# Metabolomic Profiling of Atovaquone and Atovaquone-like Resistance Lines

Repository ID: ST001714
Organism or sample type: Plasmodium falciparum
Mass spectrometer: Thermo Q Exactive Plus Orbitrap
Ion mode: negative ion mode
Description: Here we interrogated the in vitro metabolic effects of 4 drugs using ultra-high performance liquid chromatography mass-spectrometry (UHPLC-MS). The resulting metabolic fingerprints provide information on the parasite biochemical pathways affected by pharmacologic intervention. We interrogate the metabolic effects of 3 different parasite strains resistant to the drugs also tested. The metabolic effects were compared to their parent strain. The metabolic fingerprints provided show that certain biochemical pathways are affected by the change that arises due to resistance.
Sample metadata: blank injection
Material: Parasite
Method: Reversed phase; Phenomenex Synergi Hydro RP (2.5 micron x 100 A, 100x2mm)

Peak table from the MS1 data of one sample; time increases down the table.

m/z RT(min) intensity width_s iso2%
141.006 0.27 6.6e4 5 -
87.050 0.27 5.8e4 4 -
216.854 0.68 5.9e4 31 -
236.992 0.77 1.7e5 5 13
176.981 0.77 1.7e5 5 38
254.959 0.77 1.6e5 6 -
274.918 0.77 1.6e5 6 -
229.056 0.77 5.8e4 5 -
202.026 0.78 3.4e5 6 6
202.987 0.78 1.9e5 6 -
220.996 0.78 1.4e5 7 -
245.034 0.78 1.2e5 6 -
187.010 0.78 9.5e4 6 16
258.940 0.78 5.3e4 5 15
238.981 0.78 5.3e4 5 -
343.037 0.81 2.4e5 4 30
456.995 0.82 1.7e5 6 -
441.017 0.82 1.3e5 5 14
284.029 0.82 1.0e5 5 -
274.962 0.82 8.2e4 9 -
284.990 0.82 5.6e4 8 -
538.998 0.83 1.1e5 5 -
224.023 0.83 8.0e4 2 -
523.020 0.83 6.9e4 4 -
621.002 0.85 6.3e4 5 -
447.035 0.86 3.0e5 5 12
545.015 0.87 2.1e5 5 -
529.037 0.87 6.1e4 5 -
127.001 0.88 3.0e5 11 -
320.997 0.88 2.2e5 5 8
627.018 0.88 1.4e5 5 -
362.982 0.88 9.8e4 7 -
209.004 0.88 9.7e4 10 -
251.051 0.88 9.7e4 9 -
198.975 0.88 8.4e4 12 -
485.003 0.88 7.6e4 5 -
709.021 0.88 6.8e4 5 -
373.010 0.88 6.5e4 7 -
145.098 0.88 6.5e4 9 -
478.985 0.88 5.5e4 7 -
